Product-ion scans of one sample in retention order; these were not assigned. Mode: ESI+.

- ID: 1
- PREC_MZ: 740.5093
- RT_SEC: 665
120.9666 = 296
135.1185 = 94
164.0083 = 376
265.2557 = 124
308.2901 = 119
577.5214 = 290
597.4817 = 78
599.4961 = 135
603.5316 = 999
740.5083 = 95
$$$$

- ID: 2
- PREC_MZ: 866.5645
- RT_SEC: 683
220.0338 = 177
233.1795 = 44
239.2388 = 74
250.0531 = 51
268.0678 = 40
304.0728 = 57
563.5051 = 999
564.5090 = 531
565.4877 = 128
782.5472 = 57
$$$$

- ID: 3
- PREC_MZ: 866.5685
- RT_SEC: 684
206.1012 = 58
268.0606 = 41
286.0647 = 61
304.0761 = 56
563.5024 = 999
564.5040 = 390
565.4840 = 141
566.4979 = 39
783.5373 = 48
866.5734 = 47
$$$$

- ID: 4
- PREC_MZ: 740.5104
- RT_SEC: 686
120.9660 = 79
164.0078 = 263
265.2546 = 195
577.5090 = 101
578.5168 = 67
599.5064 = 174
603.5330 = 999
604.5335 = 87
697.4733 = 126
698.4838 = 62
$$$$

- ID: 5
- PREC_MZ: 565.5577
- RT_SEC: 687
261.1797 = 72
282.2793 = 999
283.2745 = 197
299.3082 = 226
309.3198 = 222
310.3101 = 778
311.3123 = 166
321.2422 = 86
327.3391 = 170
328.3391 = 75
$$$$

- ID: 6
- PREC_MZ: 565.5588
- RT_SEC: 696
247.0446 = 87
281.2952 = 155
282.2789 = 884
283.2770 = 141
299.3031 = 239
309.3338 = 101
310.3120 = 999
311.3114 = 246
327.3361 = 243
565.5567 = 126
$$$$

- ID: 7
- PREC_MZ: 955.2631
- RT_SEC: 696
120.9636 = 57
147.1037 = 133
299.2548 = 241
369.3398 = 126
370.3459 = 60
554.0052 = 999
555.0049 = 96
556.0106 = 67
593.5435 = 65
955.2720 = 384
$$$$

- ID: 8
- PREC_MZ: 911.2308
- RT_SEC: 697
103.0722 = 101
147.1018 = 147
299.2586 = 200
326.0619 = 86
327.2885 = 222
551.5114 = 62
554.0069 = 999
555.0275 = 102
642.0673 = 71
911.2427 = 207
$$$$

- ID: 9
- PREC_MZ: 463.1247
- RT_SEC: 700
207.0346 = 164
223.0629 = 425
224.0645 = 135
225.0429 = 999
226.0452 = 135
227.0266 = 309
281.0494 = 290
299.0612 = 964
300.0591 = 222
301.0582 = 251
$$$$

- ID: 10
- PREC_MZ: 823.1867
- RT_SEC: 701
181.0922 = 109
480.1465 = 82
523.4730 = 133
554.0082 = 999
556.0189 = 64
598.0440 = 95
686.0781 = 88
821.3309 = 81
821.4261 = 66
823.1979 = 127
$$$$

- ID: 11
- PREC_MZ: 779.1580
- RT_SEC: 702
132.0635 = 126
164.0116 = 51
299.0653 = 68
355.0836 = 73
462.0148 = 75
554.0066 = 999
555.0142 = 101
762.1396 = 50
762.1774 = 63
777.5264 = 115
$$$$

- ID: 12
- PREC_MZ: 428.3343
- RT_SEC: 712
121.0986 = 382
160.0416 = 299
170.1573 = 235
194.1716 = 250
195.1003 = 226
219.1708 = 255
299.1324 = 266
319.3026 = 999
320.3105 = 228
323.1894 = 296
$$$$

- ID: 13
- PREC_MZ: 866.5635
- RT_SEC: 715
188.0904 = 142
220.0361 = 108
239.2307 = 76
285.2397 = 71
286.0645 = 64
299.2582 = 90
554.0096 = 81
563.5020 = 999
564.5081 = 426
565.4789 = 104
$$$$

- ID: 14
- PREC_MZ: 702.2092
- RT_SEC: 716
223.0640 = 470
225.0444 = 352
285.0058 = 266
299.0606 = 668
355.0701 = 999
356.0687 = 271
359.0270 = 470
371.1046 = 236
373.0860 = 176
563.5044 = 843
$$$$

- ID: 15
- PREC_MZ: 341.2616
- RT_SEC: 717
109.0652 = 71
154.0816 = 66
177.1497 = 104
196.1136 = 80
197.1299 = 80
233.1303 = 139
249.1231 = 151
279.1292 = 89
297.1461 = 135
341.2648 = 999
$$$$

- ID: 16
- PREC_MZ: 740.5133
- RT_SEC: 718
164.0069 = 324
265.2531 = 131
441.2309 = 91
577.5209 = 197
578.5142 = 110
599.5018 = 290
603.5358 = 999
604.5372 = 87
697.4732 = 120
740.5099 = 304
$$$$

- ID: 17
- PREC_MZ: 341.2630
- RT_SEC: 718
99.0597 = 56
105.0374 = 59
136.0697 = 77
237.1429 = 70
249.1212 = 114
279.1369 = 108
297.1427 = 145
305.1151 = 84
323.1256 = 59
341.2637 = 999
$$$$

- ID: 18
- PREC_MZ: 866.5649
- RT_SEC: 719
188.0894 = 83
220.0390 = 125
285.2417 = 111
286.0679 = 57
299.2589 = 65
304.0772 = 56
563.5013 = 999
564.5073 = 341
565.4753 = 70
565.5141 = 70
$$$$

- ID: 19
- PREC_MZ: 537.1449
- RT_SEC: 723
223.0622 = 321
224.0620 = 158
225.0435 = 218
281.2908 = 234
282.2776 = 999
283.2816 = 193
285.0097 = 209
299.0615 = 370
303.0201 = 205
355.0717 = 316
$$$$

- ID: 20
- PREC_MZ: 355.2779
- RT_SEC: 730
125.0644 = 625
149.1070 = 625
156.1032 = 748
167.0403 = 999
176.0997 = 625
189.1205 = 632
200.0728 = 657
281.2657 = 612
303.2572 = 683
322.2122 = 632
$$$$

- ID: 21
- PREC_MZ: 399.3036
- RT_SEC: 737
132.1019 = 58
163.0314 = 55
234.1102 = 70
250.1457 = 62
291.1693 = 204
292.1735 = 62
336.2278 = 92
345.2334 = 60
397.2886 = 115
399.3047 = 999
$$$$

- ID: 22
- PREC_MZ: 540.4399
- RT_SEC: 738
133.0807 = 97
191.0884 = 80
281.3001 = 120
282.2775 = 999
283.2731 = 262
284.2874 = 74
299.3072 = 163
300.3071 = 81
461.2763 = 152
485.3100 = 80
$$$$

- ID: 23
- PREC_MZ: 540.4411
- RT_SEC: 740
133.0849 = 178
152.0534 = 81
281.2921 = 102
282.2763 = 999
283.0313 = 111
283.2811 = 366
284.2826 = 86
299.3078 = 315
327.1997 = 198
485.3205 = 129
$$$$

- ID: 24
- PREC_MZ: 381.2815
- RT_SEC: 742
99.0443 = 113
178.0836 = 152
180.1013 = 147
236.1283 = 117
279.1597 = 121
291.1722 = 521
292.1740 = 113
293.1818 = 108
336.2301 = 362
381.2863 = 999
$$$$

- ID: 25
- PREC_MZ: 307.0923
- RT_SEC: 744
104.0529 = 380
130.0501 = 147
133.0308 = 401
150.0588 = 999
154.0490 = 345
158.0430 = 285
171.0760 = 419
200.0523 = 403
219.0813 = 219
261.1573 = 160
$$$$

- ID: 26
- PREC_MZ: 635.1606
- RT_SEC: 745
172.0397 = 66
180.0273 = 163
198.0370 = 212
301.0604 = 91
329.0768 = 999
330.0821 = 140
331.0739 = 112
362.0198 = 81
633.1503 = 424
633.4565 = 86
$$$$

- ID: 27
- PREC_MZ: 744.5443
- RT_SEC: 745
109.0967 = 92
164.0063 = 120
265.2606 = 102
308.2947 = 111
339.2908 = 147
603.5347 = 999
604.5396 = 405
605.5549 = 124
741.5130 = 132
742.5261 = 82
$$$$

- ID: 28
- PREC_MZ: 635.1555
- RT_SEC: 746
180.0285 = 144
198.0352 = 192
225.0589 = 156
287.0083 = 104
301.0603 = 118
329.0779 = 999
357.0664 = 118
358.0703 = 187
359.0670 = 188
633.1510 = 459
$$$$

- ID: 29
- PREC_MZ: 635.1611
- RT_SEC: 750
172.0393 = 74
180.0254 = 80
198.0371 = 184
287.0719 = 54
329.0785 = 999
330.0802 = 150
331.0770 = 63
633.1638 = 31
633.4504 = 49
$$$$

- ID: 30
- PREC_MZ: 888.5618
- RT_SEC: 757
159.0997 = 217
194.0201 = 356
299.2576 = 331
326.0605 = 242
351.0594 = 611
385.1344 = 250
460.4296 = 233
589.5180 = 999
645.3366 = 527
646.3641 = 307
$$$$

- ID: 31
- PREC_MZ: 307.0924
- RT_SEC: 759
99.0077 = 123
104.0525 = 582
112.0376 = 126
133.0315 = 999
150.0606 = 389
154.0485 = 185
171.0755 = 396
200.0543 = 138
219.0773 = 175
265.0858 = 158
$$$$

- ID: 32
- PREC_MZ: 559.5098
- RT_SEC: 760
109.0507 = 41
225.0703 = 38
247.0334 = 36
251.1457 = 38
301.1646 = 49
329.0811 = 143
344.1457 = 36
401.1201 = 35
556.4703 = 36
559.5164 = 999
$$$$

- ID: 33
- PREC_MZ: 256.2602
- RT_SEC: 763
102.0999 = 79
111.1217 = 79
147.0693 = 85
155.0660 = 105
169.1729 = 74
196.0596 = 76
212.1286 = 245
213.1303 = 126
216.1222 = 80
256.2629 = 999
$$$$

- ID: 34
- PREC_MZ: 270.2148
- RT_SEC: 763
97.0645 = 81
140.1063 = 94
167.1141 = 124
168.1041 = 158
169.0827 = 111
207.1519 = 83
224.1324 = 85
225.1587 = 999
226.1431 = 203
270.2183 = 143
$$$$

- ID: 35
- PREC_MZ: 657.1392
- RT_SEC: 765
150.0539 = 61
194.0216 = 877
201.0235 = 74
241.0512 = 63
282.2763 = 53
329.0697 = 142
333.0453 = 213
349.0488 = 66
351.0605 = 999
352.0566 = 80
$$$$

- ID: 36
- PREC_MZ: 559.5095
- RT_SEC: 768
99.0785 = 506
111.0834 = 510
136.0878 = 458
175.0880 = 549
194.0188 = 813
329.0740 = 999
356.2416 = 476
367.1375 = 515
473.2129 = 489
517.2892 = 545
$$$$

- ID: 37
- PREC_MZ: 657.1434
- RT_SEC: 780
194.0227 = 999
201.0268 = 52
329.0811 = 84
331.0900 = 39
333.0473 = 230
351.0591 = 913
351.1732 = 36
352.0626 = 165
353.0628 = 71
655.2787 = 49
$$$$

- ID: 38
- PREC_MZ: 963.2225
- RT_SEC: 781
194.0209 = 128
329.0740 = 87
333.0505 = 37
334.0520 = 51
351.0597 = 999
352.0610 = 144
353.0589 = 89
657.1422 = 47
658.1495 = 58
$$$$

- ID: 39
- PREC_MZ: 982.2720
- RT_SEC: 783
167.0538 = 303
239.0951 = 566
299.0651 = 822
355.0671 = 771
356.0724 = 277
359.0318 = 370
367.0332 = 297
373.0425 = 999
429.0850 = 640
503.1043 = 359
$$$$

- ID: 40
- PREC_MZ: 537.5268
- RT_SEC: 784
194.0205 = 32
281.2989 = 145
282.2789 = 999
283.0363 = 38
283.2800 = 163
284.2829 = 30
299.3068 = 93
300.3100 = 62
461.2895 = 30
$$$$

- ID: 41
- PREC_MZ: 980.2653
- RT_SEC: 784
239.0941 = 602
299.0602 = 999
355.0682 = 833
359.0331 = 697
367.0356 = 588
373.0438 = 466
415.0302 = 389
429.0903 = 626
430.0847 = 222
504.1089 = 223
$$$$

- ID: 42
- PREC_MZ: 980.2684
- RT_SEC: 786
167.0546 = 408
239.0928 = 738
299.0602 = 923
355.0691 = 999
356.0671 = 270
367.0380 = 490
415.0383 = 309
429.0908 = 749
431.0906 = 275
503.1029 = 373
$$$$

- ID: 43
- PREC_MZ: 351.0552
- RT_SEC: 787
115.0777 = 87
133.0278 = 101
179.1151 = 130
194.0221 = 999
195.0193 = 87
201.0251 = 139
263.0416 = 109
306.1349 = 90
307.1630 = 105
333.0457 = 189
$$$$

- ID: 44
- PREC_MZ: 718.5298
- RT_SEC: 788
265.2513 = 220
281.0881 = 109
299.2591 = 246
329.0742 = 179
351.0573 = 108
373.0435 = 199
523.4608 = 112
575.4970 = 228
577.5206 = 999
578.5294 = 263
$$$$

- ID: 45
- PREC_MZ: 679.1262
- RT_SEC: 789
194.0184 = 190
329.0721 = 242
351.0646 = 230
373.0404 = 999
374.0412 = 232
375.0385 = 160
495.2629 = 281
496.2678 = 167
551.3257 = 383
607.3932 = 233
$$$$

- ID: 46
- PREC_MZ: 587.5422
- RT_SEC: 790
130.0872 = 271
139.0471 = 243
210.1137 = 245
281.1080 = 339
307.0627 = 235
329.0793 = 999
351.0569 = 281
359.0819 = 245
443.3401 = 245
585.5666 = 259
$$$$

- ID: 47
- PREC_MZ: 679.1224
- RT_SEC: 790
329.0770 = 179
355.0368 = 255
373.0398 = 999
439.2020 = 223
495.2657 = 189
551.3311 = 201
607.4025 = 146
608.3740 = 171
663.4501 = 244
664.4585 = 147
$$$$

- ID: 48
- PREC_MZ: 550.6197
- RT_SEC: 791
113.0686 = 388
143.0717 = 391
152.0673 = 481
180.0248 = 358
193.1176 = 425
194.0224 = 999
298.3473 = 567
351.0521 = 432
374.1800 = 418
506.2274 = 514
$$$$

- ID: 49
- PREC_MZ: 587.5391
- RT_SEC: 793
172.0323 = 406
180.0222 = 326
180.0962 = 391
191.1501 = 326
198.0300 = 518
295.1891 = 338
329.0778 = 999
351.0607 = 335
373.0419 = 314
410.0429 = 320
$$$$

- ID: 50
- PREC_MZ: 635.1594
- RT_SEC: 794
172.0414 = 82
180.0249 = 122
198.0369 = 221
287.0660 = 39
329.0769 = 999
330.0788 = 119
331.0774 = 37
$$$$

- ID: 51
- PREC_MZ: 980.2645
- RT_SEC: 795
167.0552 = 228
225.0437 = 382
239.0953 = 750
299.0605 = 999
355.0698 = 634
356.0670 = 254
359.0271 = 394
415.0362 = 345
429.0851 = 703
503.1049 = 361
$$$$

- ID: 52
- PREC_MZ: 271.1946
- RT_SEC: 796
98.0627 = 103
140.1026 = 119
167.1185 = 111
168.1010 = 328
169.0873 = 61
207.1512 = 130
212.1242 = 74
225.1598 = 999
226.1465 = 267
271.1967 = 97
$$$$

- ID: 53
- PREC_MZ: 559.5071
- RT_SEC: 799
121.1039 = 475
137.0938 = 419
194.0188 = 999
195.1004 = 370
198.0348 = 780
330.0821 = 442
333.0493 = 413
351.0580 = 897
373.0443 = 524
399.1141 = 386
$$$$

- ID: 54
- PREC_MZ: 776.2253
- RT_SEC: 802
223.0628 = 364
225.0457 = 172
285.0118 = 191
299.0611 = 578
355.0680 = 999
356.0719 = 253
357.0678 = 183
359.0273 = 433
371.1006 = 329
429.0881 = 179
$$$$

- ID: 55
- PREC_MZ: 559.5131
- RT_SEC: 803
194.0274 = 95
209.1503 = 51
247.0409 = 43
301.0940 = 43
329.0779 = 190
351.0610 = 152
354.1360 = 45
373.0393 = 45
557.4459 = 57
559.5151 = 999
$$$$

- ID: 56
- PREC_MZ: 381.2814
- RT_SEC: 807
126.0931 = 233
178.1192 = 113
180.1039 = 118
234.1134 = 344
279.1704 = 163
291.1663 = 749
322.2150 = 198
336.2292 = 654
337.2290 = 176
381.2846 = 999
$$$$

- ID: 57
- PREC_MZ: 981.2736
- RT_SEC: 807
167.0540 = 311
239.0934 = 999
299.0613 = 767
355.0706 = 729
356.0732 = 261
357.0675 = 222
359.0307 = 652
415.0409 = 236
429.0916 = 708
430.0908 = 249
$$$$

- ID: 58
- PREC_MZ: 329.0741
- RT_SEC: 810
156.0249 = 119
157.0269 = 70
172.0415 = 319
180.0236 = 185
189.1260 = 61
198.0349 = 999
242.0469 = 103
282.1717 = 60
284.1532 = 70
327.2322 = 63
$$$$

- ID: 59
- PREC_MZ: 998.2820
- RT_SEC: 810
299.0594 = 460
300.0624 = 164
355.0693 = 999
356.0673 = 321
357.0662 = 196
359.0276 = 441
360.0288 = 186
371.1005 = 458
429.0838 = 348
445.1219 = 241
$$$$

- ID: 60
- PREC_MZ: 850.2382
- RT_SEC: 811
223.0669 = 283
285.0127 = 243
299.0597 = 640
300.0596 = 222
355.0673 = 999
356.0667 = 276
357.0682 = 347
359.0255 = 361
371.1010 = 370
445.1119 = 226
$$$$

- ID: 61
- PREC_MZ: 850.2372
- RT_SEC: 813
223.0644 = 325
285.0084 = 173
297.0906 = 174
299.0609 = 253
355.0689 = 999
356.0707 = 430
357.0692 = 185
359.0253 = 244
360.0234 = 155
429.0871 = 241
$$$$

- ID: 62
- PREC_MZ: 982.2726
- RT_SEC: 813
167.0543 = 290
225.0432 = 429
239.0941 = 689
299.0604 = 999
355.0709 = 848
359.0252 = 583
415.0389 = 302
429.0891 = 466
430.0922 = 344
503.1082 = 298
$$$$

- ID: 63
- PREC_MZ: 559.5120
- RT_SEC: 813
132.0652 = 115
180.0268 = 129
191.1805 = 94
194.0217 = 401
209.1899 = 191
322.2445 = 98
340.2441 = 259
341.2542 = 89
351.0615 = 156
559.5182 = 999
$$$$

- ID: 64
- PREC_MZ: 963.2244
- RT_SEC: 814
194.0211 = 202
195.0294 = 51
333.0474 = 60
351.0607 = 999
352.0626 = 175
353.0821 = 70
608.4957 = 31
657.1387 = 51
$$$$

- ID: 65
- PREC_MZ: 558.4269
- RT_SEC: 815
114.0517 = 248
150.0740 = 256
194.0193 = 362
322.2385 = 612
323.2521 = 166
340.2473 = 999
351.0703 = 206
352.0862 = 172
358.2600 = 310
373.0478 = 193
$$$$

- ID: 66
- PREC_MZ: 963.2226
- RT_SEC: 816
194.0207 = 207
329.0769 = 74
330.0843 = 35
333.0566 = 57
351.0584 = 999
352.0623 = 132
353.0622 = 69
373.0501 = 54
655.1926 = 36
659.1513 = 35
$$$$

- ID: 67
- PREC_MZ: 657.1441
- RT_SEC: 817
194.0215 = 923
195.0246 = 91
201.0230 = 78
230.0249 = 37
329.0774 = 90
333.0492 = 214
334.0534 = 72
351.0591 = 999
352.0581 = 158
353.0571 = 123
$$$$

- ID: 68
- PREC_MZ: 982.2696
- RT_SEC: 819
225.0414 = 319
239.0943 = 776
299.0621 = 999
355.0688 = 752
356.0693 = 296
359.0267 = 675
373.0388 = 487
415.0367 = 354
429.0881 = 794
430.0892 = 303
$$$$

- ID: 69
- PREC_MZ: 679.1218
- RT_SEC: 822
194.0243 = 192
329.0793 = 196
351.0589 = 172
373.0412 = 999
374.0468 = 120
495.2709 = 285
496.2838 = 122
551.3293 = 325
607.3930 = 163
663.4661 = 191
$$$$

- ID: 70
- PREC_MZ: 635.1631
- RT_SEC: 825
172.0403 = 129
180.0270 = 156
198.0364 = 237
199.0400 = 31
287.0651 = 57
329.0770 = 999
330.0792 = 113
331.0780 = 45
$$$$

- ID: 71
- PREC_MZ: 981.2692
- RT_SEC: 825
239.0950 = 577
299.0628 = 999
300.0636 = 393
355.0687 = 451
359.0302 = 425
373.0433 = 392
415.0362 = 265
429.0901 = 540
430.0894 = 265
503.1040 = 241
$$$$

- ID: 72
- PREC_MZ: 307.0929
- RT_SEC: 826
104.0525 = 626
112.0398 = 367
130.0498 = 313
133.0303 = 999
150.0568 = 572
154.0466 = 540
171.0765 = 540
200.0554 = 315
219.0813 = 357
265.0857 = 246
$$$$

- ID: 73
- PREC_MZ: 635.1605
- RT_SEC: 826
172.0389 = 119
180.0270 = 98
198.0364 = 199
287.0666 = 46
329.0767 = 999
330.0819 = 135
331.0719 = 53
$$$$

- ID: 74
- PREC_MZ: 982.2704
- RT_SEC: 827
221.0857 = 308
239.0913 = 707
299.0599 = 999
355.0678 = 789
356.0677 = 377
359.0291 = 391
367.0331 = 342
373.0399 = 700
415.0427 = 366
429.0856 = 736
$$$$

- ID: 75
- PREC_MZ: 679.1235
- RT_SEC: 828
194.0213 = 159
274.0107 = 72
311.0378 = 64
355.0301 = 111
373.0399 = 999
374.0383 = 129
495.2663 = 96
551.3273 = 90
552.3207 = 62
607.3931 = 80
$$$$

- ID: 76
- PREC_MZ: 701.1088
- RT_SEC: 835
194.0217 = 999
247.9883 = 69
274.0102 = 76
333.0498 = 125
351.0580 = 559
373.0395 = 636
374.0512 = 126
544.0870 = 139
546.0738 = 70
701.1121 = 142
$$$$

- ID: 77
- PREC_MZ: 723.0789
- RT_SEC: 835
175.1271 = 80
184.9800 = 194
194.0242 = 93
233.1717 = 83
235.0968 = 82
274.0114 = 86
351.0602 = 123
373.0400 = 999
374.0318 = 122
513.0552 = 92
$$$$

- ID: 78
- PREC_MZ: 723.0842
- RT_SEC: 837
194.0279 = 86
242.9377 = 104
351.0581 = 137
355.0342 = 105
373.0416 = 999
373.1014 = 85
374.0624 = 103
413.0162 = 87
721.4877 = 134
723.0910 = 887
$$$$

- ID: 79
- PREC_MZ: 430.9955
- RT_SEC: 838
117.9875 = 108
184.9799 = 204
194.0259 = 95
204.0016 = 94
274.0154 = 193
311.0427 = 130
355.0323 = 184
373.0397 = 999
374.0402 = 166
375.0384 = 127
$$$$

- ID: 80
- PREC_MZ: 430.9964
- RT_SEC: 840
158.9613 = 60
159.9987 = 72
182.1273 = 71
184.9817 = 150
274.0127 = 141
311.0397 = 81
355.0376 = 165
373.0416 = 999
374.0442 = 82
429.3247 = 83
$$$$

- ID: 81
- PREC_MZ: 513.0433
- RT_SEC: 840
175.0414 = 90
184.9776 = 396
274.0174 = 100
276.0244 = 95
355.0277 = 116
356.0440 = 80
373.0446 = 999
374.0405 = 123
375.0351 = 84
511.4064 = 76
$$$$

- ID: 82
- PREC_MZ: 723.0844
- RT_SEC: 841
247.9970 = 56
355.0318 = 104
373.0405 = 999
374.0554 = 85
375.0375 = 91
413.0291 = 121
467.3064 = 63
535.0301 = 71
536.0399 = 75
664.0728 = 82
$$$$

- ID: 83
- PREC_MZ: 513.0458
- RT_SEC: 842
175.0370 = 140
184.9800 = 148
194.0249 = 108
214.9868 = 94
274.0139 = 100
311.0484 = 142
355.0312 = 272
373.0444 = 999
374.0431 = 205
375.0370 = 169
$$$$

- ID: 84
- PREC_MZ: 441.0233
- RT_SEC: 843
175.0369 = 124
184.9817 = 130
194.0214 = 172
274.0127 = 210
276.0303 = 108
288.0309 = 135
311.0446 = 127
355.0307 = 241
373.0460 = 999
374.0452 = 235
$$$$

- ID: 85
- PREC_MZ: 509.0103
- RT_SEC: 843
175.0328 = 48
184.9777 = 158
204.0134 = 52
274.0094 = 99
301.1838 = 44
355.0322 = 136
371.1613 = 46
372.1670 = 52
373.0431 = 999
374.0441 = 95
$$$$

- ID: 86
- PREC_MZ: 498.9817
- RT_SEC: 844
158.9618 = 196
184.9813 = 105
194.0189 = 92
226.9560 = 139
247.9948 = 90
333.0470 = 80
355.0291 = 191
373.0428 = 999
374.0451 = 172
431.0016 = 81
$$$$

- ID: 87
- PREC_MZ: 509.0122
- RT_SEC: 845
175.0350 = 106
184.9789 = 111
192.0410 = 51
194.0193 = 60
244.9346 = 87
311.0368 = 49
355.0276 = 122
373.0385 = 999
374.0417 = 189
375.0396 = 61
$$$$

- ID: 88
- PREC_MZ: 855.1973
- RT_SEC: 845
225.0526 = 66
226.9529 = 76
299.0618 = 97
355.0754 = 120
356.0757 = 86
357.0609 = 194
359.0227 = 104
373.0418 = 149
723.0902 = 125
855.2001 = 999
$$$$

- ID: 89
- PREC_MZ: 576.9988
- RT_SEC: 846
158.9617 = 65
184.9834 = 123
204.0047 = 110
251.0316 = 86
274.0131 = 76
371.1615 = 65
373.0407 = 999
374.0436 = 150
375.0409 = 81
441.0303 = 62
$$$$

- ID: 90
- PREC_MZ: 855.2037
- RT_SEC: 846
216.9176 = 148
226.9509 = 249
300.9835 = 128
311.0041 = 263
357.0771 = 126
373.0457 = 225
441.0306 = 124
525.0864 = 122
535.0406 = 199
855.2147 = 999
$$$$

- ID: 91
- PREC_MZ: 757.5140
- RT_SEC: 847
175.1292 = 110
217.1035 = 116
226.9518 = 245
373.0390 = 102
420.8832 = 99
430.9984 = 95
441.0349 = 134
488.8840 = 98
535.0377 = 97
757.5219 = 999
$$$$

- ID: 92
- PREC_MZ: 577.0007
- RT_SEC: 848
175.0344 = 44
184.9803 = 76
247.9928 = 44
274.0005 = 37
355.0312 = 96
371.1575 = 77
373.0412 = 999
374.0433 = 231
375.0409 = 64
441.0293 = 162
$$$$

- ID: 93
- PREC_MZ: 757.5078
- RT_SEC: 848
158.9641 = 445
175.0350 = 233
216.9230 = 638
226.9505 = 999
352.8987 = 715
362.9278 = 445
420.8874 = 284
431.0119 = 265
483.0199 = 292
535.0401 = 261
$$$$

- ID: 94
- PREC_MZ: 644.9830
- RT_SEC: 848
158.9640 = 49
175.0319 = 60
176.0623 = 59
226.9506 = 105
371.1611 = 64
373.0405 = 999
374.0486 = 144
374.9801 = 53
413.0321 = 85
441.0320 = 416
$$$$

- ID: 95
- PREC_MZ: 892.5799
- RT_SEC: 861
137.1350 = 60
152.0718 = 60
188.0886 = 48
220.0382 = 96
326.0704 = 71
329.0864 = 59
373.0405 = 57
589.5187 = 999
590.5220 = 261
591.5217 = 123
$$$$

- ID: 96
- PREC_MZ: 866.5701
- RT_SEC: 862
188.0902 = 147
204.0809 = 53
220.0356 = 138
239.2395 = 70
251.2410 = 42
563.5043 = 999
564.5090 = 242
565.4999 = 164
577.5263 = 43
784.4943 = 52
$$$$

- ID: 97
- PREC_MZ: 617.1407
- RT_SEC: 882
211.0097 = 285
213.0896 = 272
256.0864 = 368
274.0833 = 389
291.0502 = 386
326.0477 = 366
331.9547 = 282
477.9949 = 421
540.0055 = 999
558.0319 = 764
$$$$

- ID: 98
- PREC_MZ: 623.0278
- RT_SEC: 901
331.9527 = 111
393.9697 = 181
413.9762 = 120
415.9733 = 137
455.9896 = 183
475.9929 = 229
477.9886 = 424
540.0063 = 915
558.0146 = 288
623.0325 = 999
$$$$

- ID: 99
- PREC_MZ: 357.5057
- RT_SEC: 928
132.1074 = 120
152.0558 = 133
165.0924 = 129
211.0947 = 818
212.0999 = 999
213.1050 = 143
280.9716 = 134
285.9927 = 126
339.0013 = 140
340.1126 = 160
$$$$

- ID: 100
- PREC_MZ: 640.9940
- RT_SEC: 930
99.0438 = 464
129.1063 = 595
369.0637 = 496
496.8936 = 478
528.4427 = 460
586.2826 = 503
594.2724 = 464
602.0118 = 999
604.0504 = 524
639.0150 = 510
$$$$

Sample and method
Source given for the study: Colostethus panamansis
Acquired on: maXis
This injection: setting: ventral skin; medium: R2A broth; extract: ethyl acetate
Data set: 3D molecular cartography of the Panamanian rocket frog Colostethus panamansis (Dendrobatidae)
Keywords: Colostethus panamansis, 3D molecular cartography, skin-associated bacteria
